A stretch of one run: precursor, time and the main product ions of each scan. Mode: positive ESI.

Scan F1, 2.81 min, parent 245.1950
M/Z       Abund
69.0758   123
84.0863   100
85.0345   219
86.1020   1000
110.0780  45
130.0923  76
144.0483  51
155.1225  66
162.0585  258
192.0370  44
201.1280  41
210.0461  45
220.0323  49
228.0589  57
238.0413  68

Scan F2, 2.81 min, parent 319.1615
M/Z       Abund
86.1019   68
110.0754  44
132.0482  52
150.0592  42
151.0652  43
151.1275  117
231.0808  230
232.0870  43
233.1422  97
235.1843  87
259.1233  309
260.1223  53
277.1327  1000
278.1368  117
278.2265  151
280.2045  50
284.1182  149
302.1293  368

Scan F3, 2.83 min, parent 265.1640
M/Z       Abund
72.0869   379
84.0865   51
86.1010   53
91.0589   43
103.0582  108
110.0754  81
116.0756  147
117.0388  65
120.0857  1000
121.0894  54
145.0323  242
149.0651  108
162.0581  50
166.0896  169
177.0605  341
203.0480  63
219.0837  51
221.0604  172
247.0741  75

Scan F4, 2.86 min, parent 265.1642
M/Z       Abund
70.0718   60
72.0867   234
103.0584  97
116.0751  158
120.0855  1000
121.0888  76
145.0330  85
166.0909  111
177.0657  108
203.0496  45
221.0596  118
247.0751  100

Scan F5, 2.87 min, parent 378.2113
M/Z       Abund
70.0711   406
72.0874   414
84.0867   177
86.1017   398
110.0765  383
116.0754  254
120.0867  418
129.1078  211
130.0907  231
136.0807  477
165.0605  190
170.0640  149
171.1542  539
182.0858  219
199.1489  191
216.0911  346
217.1007  158
218.1067  272
231.1025  237
234.1283  1000
279.1379  714
286.0994  192

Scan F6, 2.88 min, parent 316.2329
M/Z       Abund
70.0707   45
72.0871   46
84.0858   62
86.1016   90
110.0755  78
129.1073  53
132.0482  76
140.0861  47
150.0597  72
151.0663  62
159.1170  51
171.1553  41
173.1324  84
187.0918  46
231.0807  317
233.1447  86
257.1067  52
259.1229  342
277.1330  1000
284.1182  123
302.1278  327

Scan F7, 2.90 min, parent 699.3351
M/Z       Abund
86.1028   51
111.0493  68
128.0761  48
131.0849  144
132.1053  143
159.0811  455
160.0834  48
170.0850  47
183.0667  61
186.0813  56
188.0963  1000
189.0999  97
197.0855  55
203.1472  73
215.0949  59
290.1747  538
291.1750  82
510.2294  244
511.2332  52
697.2985  44

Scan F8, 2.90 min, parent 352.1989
M/Z       Abund
84.0852   249
86.1019   1000
110.0736  249
119.0551  109
120.0840  154
129.1072  423
130.0905  266
136.0801  947
143.1213  456
146.0619  124
147.1170  248
155.0860  124
165.0592  347
171.1170  176
173.1320  149
175.1205  139
176.0749  185
182.0854  457
193.1013  209
239.1072  192
248.1428  407
249.1255  136

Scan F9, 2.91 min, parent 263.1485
M/Z       Abund
70.0712   78
103.0594  122
110.0763  48
116.0756  238
120.0854  1000
121.0892  60
161.1366  41

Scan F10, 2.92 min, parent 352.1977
M/Z       Abund
84.0861   357
86.1023   917
110.0759  277
116.0764  122
120.0852  603
129.1070  687
130.0911  343
136.0816  752
143.1219  177
147.1170  335
150.0625  168
155.0860  353
165.0580  295
176.0765  325
182.0855  302
193.0999  133
206.1211  153
217.0896  128
239.1064  240
248.1429  1000
249.1314  233
266.1533  135

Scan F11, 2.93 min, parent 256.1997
M/Z       Abund
110.0754  53
120.0856  47
122.1000  53
220.1734  609
221.1767  81
238.1841  1000
239.1860  101

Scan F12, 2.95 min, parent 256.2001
M/Z       Abund
96.0862   42
120.0857  60
122.1017  45
220.1732  627
221.1776  79
238.1838  1000
239.1870  132

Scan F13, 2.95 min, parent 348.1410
M/Z       Abund
84.0864   80
86.1022   146
105.0618  68
110.0761  85
120.0852  80
129.1076  192
132.0493  485
136.0788  66
147.1169  68
150.0609  60
173.1326  62
187.1131  72
206.1202  113
216.1160  78
244.1112  356
245.1156  61
248.1434  206
249.1292  63
313.1002  61
329.1172  78
330.1233  1000
331.1240  128

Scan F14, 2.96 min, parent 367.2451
M/Z       Abund
84.0865   104
86.1012   96
110.0765  69
120.0855  61
130.0908  151
136.0801  65
137.0762  86
153.1068  58
157.1387  71
172.1003  53
178.1137  51
179.1220  868
180.1252  100
244.1114  56
262.1938  290
263.1814  70
304.2049  134
308.1997  92
330.1212  157
348.1324  177
350.2104  1000
351.2143  149

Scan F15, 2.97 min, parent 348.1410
M/Z       Abund
70.0709   52
84.0859   43
86.1025   91
105.0621  131
110.0754  60
120.0864  65
129.1067  66
132.0491  595
133.0548  101
136.0807  70
150.0607  61
187.1148  41
206.1218  64
216.1178  97
244.1121  414
245.1134  62
248.1437  107
288.1001  43
313.0970  61
329.1172  49
330.1225  1000
331.1258  184

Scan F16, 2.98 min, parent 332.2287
M/Z       Abund
72.0868   46
84.0859   47
86.1022   68
101.0755  62
105.0625  222
110.0761  49
120.0488  45
120.0857  49
128.1124  104
129.1077  57
132.0491  1000
133.0537  121
137.0525  45
173.1328  362
216.1169  101
244.1119  379
245.1159  73
313.0956  61
330.1217  413

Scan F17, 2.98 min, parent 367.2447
M/Z       Abund
84.0866   158
86.1016   88
110.0754  115
120.0861  145
126.0968  88
129.1054  73
130.0914  169
132.0495  107
137.0744  107
147.1177  78
153.1067  85
172.1007  73
179.1222  859
180.1248  98
262.1955  279
263.1855  77
304.2065  125
308.1998  100
330.1208  280
348.1335  367
350.2102  1000
351.2140  196

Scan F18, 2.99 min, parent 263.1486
M/Z       Abund
70.0708   59
84.0870   58
103.0601  141
110.0754  47
116.0755  218
120.0853  1000
121.0884  88
190.0533  52

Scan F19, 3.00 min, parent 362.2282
M/Z       Abund
85.0339   777
86.1023   230
95.0903   863
109.1060  474
110.0761  191
120.0860  156
129.1082  111
136.0795  178
137.1007  942
139.0801  472
144.1060  255
147.0847  134
155.1116  392
165.0956  956
183.1064  327
187.1480  164
197.0842  173
201.1196  132
229.1134  110
239.1315  1000
330.1204  228
348.1309  132

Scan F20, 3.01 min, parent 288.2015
M/Z       Abund
70.0707   128
72.0871   501
84.0861   215
86.1017   532
110.0765  229
120.0850  174
129.1072  452
130.1271  178
132.1056  469
136.0794  138
143.1231  383
146.0662  271
147.1175  145
156.0857  224
168.0860  213
170.1008  1000
180.0845  196
182.1011  160
189.1287  167
210.0942  196
216.1050  442
226.0894  193

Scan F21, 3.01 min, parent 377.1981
M/Z       Abund
70.0715   325
72.0858   157
86.1023   283
110.0763  266
120.0866  395
125.0752  195
136.0809  243
146.0653  180
150.0605  148
178.0522  155
184.1098  129
195.0792  116
204.0708  177
218.1065  267
220.1217  125
227.1210  273
255.1162  129
263.1441  507
301.1223  1000
302.1242  174
343.1334  723
344.1374  161

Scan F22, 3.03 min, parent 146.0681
M/Z       Abund
91.0598   174
95.0551   41
105.0474  54
117.0639  60
119.0574  48
128.0541  1000
129.0511  296
130.0447  74
146.0649  430

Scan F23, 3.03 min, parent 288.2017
M/Z       Abund
72.0869   833
84.0866   234
86.1028   650
110.0762  147
129.1082  348
130.0703  156
132.1072  1000
136.0798  223
143.1233  700
146.0660  195
156.0842  148
157.1033  192
159.0963  138
163.0452  130
168.0858  259
170.0660  140
170.1006  852
171.1085  160
180.0854  182
189.1287  716
210.0963  140
216.1059  217

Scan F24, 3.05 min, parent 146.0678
M/Z       Abund
91.0593   134
105.0502  80
117.0619  84
118.0694  61
128.0543  1000
129.0510  226
130.0478  63
146.0646  401

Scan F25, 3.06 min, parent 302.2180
M/Z       Abund
72.0864   910
84.0874   117
86.1019   426
110.0763  149
120.0857  101
129.1078  105
130.0915  107
132.1065  837
133.1066  111
143.1225  774
144.0850  166
144.1060  108
146.0654  608
147.1185  125
157.1374  196
159.0962  436
170.0646  122
171.0953  120
171.1174  224
188.0748  1000
203.1443  461
214.1045  103

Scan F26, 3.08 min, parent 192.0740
M/Z       Abund
118.0699  61
128.0541  488
129.0552  49
132.0490  160
146.0646  1000
147.0678  83

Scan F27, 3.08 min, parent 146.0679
M/Z       Abund
91.0595   168
101.0434  42
105.0494  87
117.0619  81
118.0689  59
128.0541  1000
129.0511  313
130.0475  47
146.0646  372

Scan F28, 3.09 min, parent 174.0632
M/Z       Abund
91.0591   109
104.0538  94
105.0505  46
118.0692  94
128.0542  1000
129.0546  127
132.0488  362
146.0643  731
147.0686  78

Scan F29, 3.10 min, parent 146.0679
M/Z       Abund
91.0596   189
105.0497  88
117.0624  107
118.0690  63
128.0542  1000
129.0509  339
130.0474  51
146.0648  363

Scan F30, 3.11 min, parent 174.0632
M/Z       Abund
91.0597   98
104.0546  97
118.0699  116
128.0543  1000
129.0551  164
132.0490  373
146.0652  896
147.0687  94

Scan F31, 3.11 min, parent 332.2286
M/Z       Abund
72.0864   822
74.0656   419
84.0861   155
86.1018   598
120.0854  150
123.0491  519
127.0911  207
128.1119  475
130.0908  195
132.1064  697
136.0810  115
138.0963  206
146.0639  125
149.0635  184
161.0626  133
173.1327  754
175.0795  279
187.1479  436
201.1262  306
215.1419  228
233.1539  1000
234.1553  138

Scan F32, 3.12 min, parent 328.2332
M/Z       Abund
70.0707   891
72.0854   226
74.0666   95
86.1017   471
110.0758  124
120.0850  180
129.1056  76
130.0703  82
136.0804  352
146.0648  85
156.0836  71
169.1380  682
182.0534  100
183.1542  145
197.1350  99
208.0317  83
215.1436  1000
216.1465  147
220.0081  90
229.1592  812
230.1601  96
231.1741  75

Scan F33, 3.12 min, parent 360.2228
M/Z       Abund
72.0865   464
84.0492   214
84.0861   102
86.1021   607
102.0596  465
110.0765  151
120.0845  120
129.1065  75
132.1068  762
143.1243  73
146.0632  115
183.1159  102
185.1688  102
197.1326  731
198.1335  83
201.1275  1000
215.1443  74
225.1288  80
229.1240  270
243.1374  995
244.1417  110
345.1518  82

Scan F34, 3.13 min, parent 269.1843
M/Z       Abund
93.0747   465
95.0911   466
105.0754  640
107.0910  614
109.1067  410
119.0901  407
121.1058  295
131.0913  278
133.1060  1000
135.0856  387
145.1061  464
147.1218  501
149.1004  516
149.1357  320
159.1206  311
161.1375  341
163.1519  305
173.1366  439
175.1173  331
179.1113  688
187.1527  299
191.1484  269

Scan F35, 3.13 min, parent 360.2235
M/Z       Abund
70.0710   152
72.0867   725
84.0490   356
84.0852   93
86.1019   912
102.0599  592
110.0753  281
116.0759  135
120.0855  379
130.0924  154
132.1068  756
143.1247  99
150.0635  101
183.1189  115
185.1709  145
197.1332  875
201.1276  1000
229.1207  263
243.1381  975
244.1423  146
247.1132  207
345.1531  128

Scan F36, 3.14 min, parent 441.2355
M/Z       Abund
120.0854  622
132.0858  151
171.0849  87
198.0955  387
202.0898  125
210.1163  93
212.1308  85
228.1061  126
230.1211  191
246.1161  229
264.1268  651
265.1295  85
279.1745  172
291.1726  119
311.1794  195
357.1840  1000
358.1868  244
359.2009  85
387.1950  173
405.2053  426
406.2072  99
423.2151  105

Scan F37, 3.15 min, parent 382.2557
M/Z       Abund
86.1029   157
110.0765  1000
120.0857  246
129.1065  68
136.0800  163
146.0643  369
147.0676  87
147.1205  68
155.0848  59
157.1391  58
159.0952  76
162.0596  842
164.0762  60
174.0595  141
178.1379  386
190.0544  133
192.0700  143
222.0788  82
223.1119  174
223.1599  659
224.1613  73
251.1529  113

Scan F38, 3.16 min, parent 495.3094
M/Z       Abund
84.0862   71
100.0808  134
112.1169  242
129.1431  141
155.1227  368
213.0953  76
225.0950  267
229.2063  100
253.0897  118
271.1008  94
324.1621  69
350.1779  187
368.1893  66
421.2150  369
422.2174  110
438.2415  59
452.2565  301
453.2597  102
466.2724  1000
467.2757  343
478.2721  440
479.2754  149

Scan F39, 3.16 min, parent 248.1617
M/Z       Abund
84.0867   149
91.0592   90
103.0591  59
104.0673  62
107.0537  103
112.1170  205
113.0755  106
119.0535  77
120.0613  102
129.1430  48
131.0542  114
155.1230  582
156.1258  55
163.0434  47
179.0888  72
182.0768  75
197.1000  49
207.0835  55
210.0719  163
211.0765  51
225.0948  1000
226.0983  139

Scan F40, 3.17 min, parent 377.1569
M/Z       Abund
172.0918  166
200.0854  60
216.0809  104
243.0916  1000
244.0940  119
359.1382  53

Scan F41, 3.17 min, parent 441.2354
M/Z       Abund
86.1017   67
110.0764  67
120.0857  512
132.0857  124
136.0809  73
171.0845  85
198.0955  386
199.0984  76
210.1174  88
228.1048  104
230.1219  101
246.1177  171
264.1271  387
265.1310  75
291.1743  155
311.1774  166
357.1837  1000
358.1871  216
359.1970  60
387.1944  112
405.2045  280
406.2090  85

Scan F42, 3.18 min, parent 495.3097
M/Z       Abund
84.0866   73
100.0805  144
112.1170  266
129.1430  145
155.1227  373
171.1539  65
213.0946  80
225.0949  299
229.2060  102
253.0896  123
271.1006  105
324.1633  78
350.1774  177
368.1885  75
421.2154  397
422.2182  108
452.2571  315
453.2599  88
466.2723  1000
467.2762  333
478.2729  442
479.2765  156

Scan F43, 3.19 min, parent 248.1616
M/Z       Abund
84.0862   137
91.0594   127
103.0587  75
104.0664  56
107.0540  93
110.1018  45
112.1173  200
113.0759  138
119.0543  73
120.0614  100
131.0538  135
155.1224  625
156.1260  53
178.0824  46
179.0894  73
182.0767  74
197.1007  52
207.0844  73
210.0709  153
211.0775  62
225.0949  1000
226.0974  153

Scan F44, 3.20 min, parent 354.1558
M/Z       Abund
85.0341   129
120.0853  211
130.0697  601
134.0646  277
136.0801  406
150.0596  1000
152.0756  884
159.0956  177
163.0915  409
181.1006  161
195.0704  169
207.0806  208
225.0917  385
249.1068  312
263.1228  207
267.1163  187
275.1225  217
279.0925  147
279.1144  144
280.1238  140
281.1335  350
293.1328  167

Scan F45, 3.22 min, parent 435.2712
M/Z       Abund
70.0706   401
72.0865   275
84.0870   313
86.1019   858
110.0760  244
120.0848  517
129.1075  549
130.0914  377
136.0806  320
147.1182  511
173.1330  673
185.1703  650
199.1121  697
201.1301  364
204.1376  645
215.1425  358
227.1071  1000
228.1089  240
301.1561  277
318.1826  415
329.1870  252
431.2640  375

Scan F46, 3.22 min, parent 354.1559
M/Z       Abund
84.0853   173
110.0750  174
120.0855  351
130.0697  677
134.0647  233
136.0802  251
150.0601  1000
152.0752  972
159.0970  181
163.0912  448
177.0595  180
195.0692  192
207.0795  178
213.0792  137
225.0916  279
249.1068  333
263.1236  199
267.1148  150
275.1225  147
279.1169  189
281.1338  243
293.1364  161

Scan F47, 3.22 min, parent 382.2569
M/Z       Abund
84.0864   73
86.1026   137
110.0760  1000
111.0798  60
120.0861  211
127.0898  48
129.1062  82
130.0916  78
136.0796  97
138.0703  104
147.1185  49
149.0632  63
159.0943  60
162.0595  62
173.1330  47
178.1379  333
187.1133  55
206.1325  62
223.1604  434
224.1640  46
251.1555  219
336.1967  58

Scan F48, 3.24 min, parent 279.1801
M/Z       Abund
69.0757   79
86.1020   1000
87.1039   56
103.0595  43
120.0859  667
121.0884  62
166.0915  115
191.0736  41

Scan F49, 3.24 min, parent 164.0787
M/Z       Abund
91.0596   253
94.0700   285
104.0546  276
105.0504  69
110.0653  40
116.0542  92
117.0619  138
118.0696  373
119.0542  112
119.0725  41
122.0647  839
123.0694  67
128.0543  61
134.0651  34
136.0805  139
144.0493  55
146.0648  350
147.0681  43
162.0602  69
164.0750  1000

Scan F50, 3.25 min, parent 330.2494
M/Z       Abund
72.0866   873
84.0871   48
86.1019   127
110.0754  55
120.0850  46
130.0912  51
132.1059  109
164.0757  116
165.0787  90
171.1539  1000
172.1568  72
173.1336  56
185.1688  43
199.1478  107
231.1750  230
268.1010  59

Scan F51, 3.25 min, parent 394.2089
M/Z       Abund
72.0868   458
84.0497   216
84.0859   128
86.1024   350
102.0603  553
110.0763  270
116.0742  139
120.0852  1000
129.1070  223
136.0800  546
147.1169  152
159.0957  160
164.0769  200
166.0908  830
167.0919  148
183.1179  130
201.1277  984
203.1217  156
229.1219  190
229.1599  343
231.1175  537
277.1216  644

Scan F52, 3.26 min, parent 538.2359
M/Z       Abund
70.0699   89
72.0873   118
86.1016   253
110.0764  120
120.0860  171
129.1064  118
136.0802  226
156.0812  90
159.1177  93
171.1169  79
187.1479  85
206.1211  372
222.1172  360
223.1195  106
277.1242  91
277.1934  317
294.2213  437
302.0735  146
310.2154  197
441.2407  132
458.2688  1000
459.2696  262

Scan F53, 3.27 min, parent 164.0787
M/Z       Abund
89.0429   47
91.0597   318
94.0702   323
95.0543   42
104.0545  318
105.0511  64
116.0547  96
117.0618  158
118.0695  460
119.0535  157
122.0648  1000
123.0682  87
128.0546  52
136.0803  112
146.0641  371
162.0594  122
164.0755  987

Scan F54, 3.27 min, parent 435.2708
M/Z       Abund
70.0714   310
72.0870   193
84.0865   164
86.1021   831
110.0744  137
129.1065  312
130.0910  156
147.1177  218
185.1692  973
186.1730  129
199.1128  800
204.1387  633
213.1635  135
215.1438  226
227.1070  1000
228.1104  153
283.1442  149
301.1559  271
318.1808  585
329.1880  413
340.1908  236
431.2649  269

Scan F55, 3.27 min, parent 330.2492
M/Z       Abund
70.0724   46
72.0869   300
84.0855   92
86.1020   613
110.0749  101
116.0750  57
120.0863  126
128.1123  164
129.1066  65
130.0890  66
132.1081  60
136.0802  75
147.1189  61
155.1223  56
156.0830  64
164.0751  59
171.1536  430
173.1329  1000
175.1211  63
225.0984  86
226.1176  46
231.1742  85

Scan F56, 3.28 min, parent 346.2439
M/Z       Abund
74.0656   47
86.1015   305
101.0757  96
110.0761  63
142.1272  139
143.1235  66
187.1488  1000
188.1507  107

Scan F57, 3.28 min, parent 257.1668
M/Z       Abund
95.0909   40
112.1163  42
155.1222  40
222.1896  365
223.1931  64
225.0956  54
240.2000  1000
241.2037  144
251.0754  56

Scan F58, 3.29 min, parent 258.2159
M/Z       Abund
81.0757   43
95.0902   53
222.1893  363
223.1935  46
240.1999  1000
241.2032  120

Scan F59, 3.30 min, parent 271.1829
M/Z       Abund
84.0864   167
107.0543  1000
108.0584  90
110.0767  48
112.1174  485
113.0763  68
121.0692  64
129.1436  73
133.0694  48
134.0763  51
135.0494  179
148.0558  80
150.0722  498
151.0781  96
155.1232  507
156.1244  48
163.0802  209
165.0958  241
191.0749  439
206.1223  111
212.1807  43
229.2064  53

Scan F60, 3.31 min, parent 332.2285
M/Z       Abund
72.0877   64
84.0864   60
86.1017   421
110.0756  76
120.0867  57
121.0699  48
123.0485  65
128.1113  118
129.1077  40
136.0799  72
149.0650  79
155.1229  45
171.1540  62
173.1333  1000
174.1355  94

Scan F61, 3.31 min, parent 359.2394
M/Z       Abund
70.0711   193
84.0860   175
86.1017   1000
110.0759  211
120.0854  177
129.1065  132
132.1071  228
141.1074  627
155.1224  461
159.0949  110
166.0907  375
182.0845  247
183.1176  403
187.1126  338
188.0767  154
200.0950  110
200.1434  553
212.0967  392
228.1378  151
229.1208  336
229.1571  223
246.1489  208

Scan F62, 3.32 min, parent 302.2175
M/Z       Abund
86.1018   1000
87.1050   62
132.1064  240
143.1223  686
144.1252  40
171.1172  73
189.1280  88

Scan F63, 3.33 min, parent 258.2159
M/Z       Abund
81.0753   44
95.0912   61
222.1893  396
240.1996  1000
241.2032  112

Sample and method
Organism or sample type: Mus musculus
MS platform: impact
Time: day 35 post-infection
Treatment: Trypanosoma cruzi infection (CL+Luc)
Method: LC-MS C18 positive ESI, maXis Impact
Latitude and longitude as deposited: 32.84 N, 117.26 W
Extract: 50% methanol
Health: Chagas disease (infected)
Material: feces
Infection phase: post
Keywords: Chagas, fecal, Trypanosoma cruzi
